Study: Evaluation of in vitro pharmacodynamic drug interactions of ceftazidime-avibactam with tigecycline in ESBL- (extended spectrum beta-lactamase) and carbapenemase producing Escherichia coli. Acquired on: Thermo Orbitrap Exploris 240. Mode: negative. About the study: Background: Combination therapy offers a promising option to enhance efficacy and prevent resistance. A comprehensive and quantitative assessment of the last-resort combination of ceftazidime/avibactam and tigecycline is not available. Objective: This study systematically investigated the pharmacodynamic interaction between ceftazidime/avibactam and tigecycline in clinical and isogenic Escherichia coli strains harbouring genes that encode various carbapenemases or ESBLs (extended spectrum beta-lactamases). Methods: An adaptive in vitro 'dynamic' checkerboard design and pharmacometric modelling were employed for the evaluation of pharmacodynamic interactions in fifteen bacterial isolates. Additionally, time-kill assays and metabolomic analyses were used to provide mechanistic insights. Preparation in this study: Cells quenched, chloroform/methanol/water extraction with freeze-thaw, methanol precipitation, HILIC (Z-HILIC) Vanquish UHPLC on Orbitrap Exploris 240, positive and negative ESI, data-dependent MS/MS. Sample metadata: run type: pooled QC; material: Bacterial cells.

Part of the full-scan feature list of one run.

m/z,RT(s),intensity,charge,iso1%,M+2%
241.9292,437,1.7e5,-,-,-
248.9429,437,1.4e5,-,-,-
221.1548,437,1.3e5,-,-,-
186.9248,437,1.0e5,-,-,-
96.9698,437,9.5e4,-,-,-
219.8455,437,9.1e4,-,-,-
386.0556,437,9.0e4,-,-,-
171.8317,437,8.6e4,-,-,-
256.8222,437,8.5e4,-,-,-
319.0251,437,8.4e4,-,-,-
243.9261,437,8.4e4,-,-,-
327.0757,437,7.3e4,-,-,-
166.8351,437,1.6e6,1,15,43
174.8272,437,1.3e6,-,-,-
159.8454,437,7.0e5,-,-,-
215.0330,437,6.8e5,1,6,30
161.8425,437,6.7e5,-,-,-
265.0377,437,6.3e5,-,-,-
136.8918,437,5.0e5,-,-,-
173.0043,437,5.0e5,-,-,-
241.0306,437,4.0e5,-,-,-
194.9060,437,3.8e5,-,-,-
169.8316,437,3.0e5,-,-,-
387.0517,437,2.5e5,-,-,-
119.9471,437,2.4e5,-,-,-
158.8470,437,2.2e5,-,-,-
243.0276,437,1.9e5,-,-,-
204.0878,437,1.8e5,-,-,-
264.0414,437,1.7e5,-,-,-
158.9393,437,1.5e5,-,-,-
191.8590,437,1.3e5,-,-,-
193.8540,437,1.2e5,-,-,-
283.0485,437,1.1e5,-,-,-
132.9003,437,1.0e5,-,-,-
133.9919,437,1.0e5,-,-,-
354.9556,437,9.4e4,-,-,-
130.9574,437,9.1e4,-,-,-
389.0488,437,8.2e4,-,-,-
302.9648,437,8.0e4,-,-,-
121.9442,437,7.8e4,-,-,-
266.0373,437,7.5e4,-,-,-
363.0153,437,7.4e4,-,-,-
251.9812,437,7.4e4,-,-,-
221.0308,437,7.3e4,-,-,-
182.9302,438,2.0e6,1,11,39
210.9318,438,1.4e6,-,-,-
166.8368,438,1.0e6,-,-,-
250.9817,438,7.2e5,-,-,-
278.9750,438,4.7e5,-,-,-
207.9789,438,4.3e5,1,14,79
220.9711,438,3.5e5,-,-,-
209.9343,438,3.4e5,1,14,29
275.9817,438,2.6e5,-,-,-
252.9787,438,2.6e5,-,-,-
136.8634,438,2.2e5,-,-,-
174.9644,438,2.1e5,-,-,-
277.9779,438,2.0e5,1,14,-
440.9924,438,1.6e5,1,28,53
196.9944,438,1.5e5,-,-,-
240.0146,438,1.4e5,-,-,-
422.9820,438,1.2e5,-,-,-
234.9979,438,1.0e5,-,-,-
360.9354,438,1.0e5,-,-,-
404.9424,438,9.7e4,-,-,-
325.0047,438,8.4e4,-,-,-
188.0930,438,7.1e4,-,-,-
276.9780,439,1.3e6,-,-,-
92.9281,439,1.1e6,-,-,-
159.9056,439,8.0e5,1,7,10
212.9957,439,7.4e5,1,17,80
300.9681,439,5.8e5,-,-,-
152.9368,439,3.8e5,1,14,87
222.9908,439,2.4e5,-,-,-
241.0015,439,1.9e5,-,-,-
299.9717,439,1.8e5,-,-,-
179.9557,439,1.6e5,-,-,-
216.9900,439,1.5e5,-,-,-
222.9681,439,1.5e5,-,-,-
280.9379,439,1.0e5,-,-,-
211.9733,439,9.7e4,-,-,-
156.9311,439,8.8e4,-,-,-
344.9755,439,8.3e4,-,-,-
132.8865,439,1.7e6,1,10,13
336.8988,439,2.5e5,1,27,16
301.9676,439,1.2e5,-,-,-
181.9529,439,7.5e4,-,-,-
61.0182,440,1.8e6,-,-,-
144.8699,441,2.0e5,-,-,-
146.8670,441,1.9e5,-,-,-
60.0173,443,2.2e6,-,-,-
121.0886,444,7.3e5,-,-,-
257.1145,444,2.4e5,1,13,-
174.9643,445,1.2e5,-,-,-
148.8640,446,8.4e4,-,-,-
121.0886,446,5.3e5,-,-,-
60.0173,447,1.7e6,-,-,-
117.0195,447,9.7e5,-,-,-
276.9317,447,5.6e5,-,-,-
206.0494,447,8.9e4,-,-,-
174.9643,448,1.4e5,-,-,-
260.9180,448,7.8e4,-,-,-
133.0522,449,4.6e5,-,-,-
164.8397,449,1.1e6,-,-,-
176.8263,449,3.5e5,-,-,-
380.9059,449,1.4e5,-,-,-
434.8931,450,1.0e5,-,-,-
186.0810,450,9.6e4,-,-,-
273.9896,450,8.5e4,-,-,-
60.0174,451,1.5e6,-,-,-
173.8314,451,2.6e5,-,-,-
200.9514,451,1.1e5,-,-,-
197.0570,451,9.6e4,-,-,-
215.0330,451,3.3e5,-,-,-
70.9462,451,1.3e5,-,-,-
72.9432,451,1.2e5,-,-,-
61.9890,451,1.1e5,-,-,-
308.9379,451,1.1e5,-,-,-
246.0427,451,9.8e4,-,-,-
314.9580,452,1.2e6,-,-,-
180.0669,452,1.2e6,1,8,-
222.0636,452,8.8e5,1,4,39
185.0837,452,5.9e5,-,-,-
197.9582,452,4.2e5,-,-,-
171.8344,452,2.8e5,-,-,-
260.0195,452,2.7e5,-,-,-
315.9566,452,2.2e5,-,-,-
431.1275,452,2.0e5,-,-,-
169.0604,452,1.8e5,-,-,-
251.9454,452,1.5e5,-,-,-
203.1040,452,1.5e5,-,-,-
318.9520,452,1.4e5,-,-,-
300.0410,452,1.3e5,-,-,-
319.0080,452,1.3e5,-,-,-
368.0385,452,1.2e5,-,-,-
319.9543,452,1.1e5,-,-,-
262.0166,452,1.1e5,-,-,-
253.9419,452,1.0e5,-,-,-
308.0714,452,1.0e5,-,-,-
302.9282,452,9.7e4,-,-,-
323.9487,452,9.0e4,-,-,-
264.0643,452,7.2e4,-,-,-
280.0097,452,9.2e5,1,12,86
133.0523,452,9.1e5,-,-,-
316.9550,452,8.1e5,-,-,-
244.0456,452,2.6e5,-,-,-
254.9388,452,2.6e5,-,-,-
321.9509,452,1.2e5,-,-,-
328.1690,452,1.2e5,-,-,-
154.0607,452,1.0e5,-,-,-
306.0768,452,1.0e5,-,-,-
356.9158,452,1.0e5,-,-,-
317.9530,452,9.1e4,-,-,-
433.1246,452,8.3e4,-,-,-
313.9545,452,7.6e4,-,-,-
119.0351,452,7.1e4,-,-,-
198.9545,453,1.7e6,-,-,-
229.0832,453,1.6e6,1,10,-
94.9252,453,9.9e5,-,-,-
252.9418,453,5.8e5,-,-,-
313.9601,453,2.5e5,-,-,-
185.0570,453,2.0e5,-,-,-
154.9476,453,1.9e5,-,-,-
174.9644,453,1.6e5,-,-,-
276.0572,453,1.3e5,-,-,-
277.9315,453,1.1e5,-,-,-
250.9453,453,9.1e4,-,-,-
175.0015,453,8.1e4,-,-,-
216.9650,453,8.1e4,-,-,-
173.9577,453,8.0e4,-,-,-
283.0073,453,7.9e4,-,-,-
92.9281,454,1.5e6,-,-,-
108.9021,454,4.4e5,-,-,-
331.9193,454,3.1e5,-,-,-
186.0900,454,2.8e5,-,-,-
199.0458,454,2.7e5,-,-,-
234.9312,454,2.2e5,-,-,-
241.0307,454,2.0e5,-,-,-
257.9249,454,2.0e5,-,-,-
196.9945,454,1.8e5,-,-,-
199.9541,454,1.7e5,1,18,-
259.9209,454,1.3e5,-,-,-
268.9016,454,1.2e5,-,-,-
164.0720,454,1.1e5,-,-,-
236.9282,454,9.9e4,-,-,-
280.9381,454,9.8e4,-,-,-
186.0937,454,8.5e4,-,-,-
243.0276,454,8.3e4,-,-,-
159.0665,454,8.0e4,-,-,-
328.9592,454,7.4e4,-,-,-
250.9818,454,7.1e5,-,-,-
311.9123,454,2.6e5,-,-,-
231.0720,454,2.0e5,-,-,-
284.0040,454,1.9e5,-,-,-
145.0508,454,1.4e5,-,-,-
265.0378,454,1.1e5,-,-,-
379.9096,454,9.1e4,-,-,-
251.9813,454,8.1e4,-,-,-
102.0198,454,7.7e4,-,-,-
258.9212,455,6.9e5,-,-,-
332.9163,455,5.5e5,1,15,10
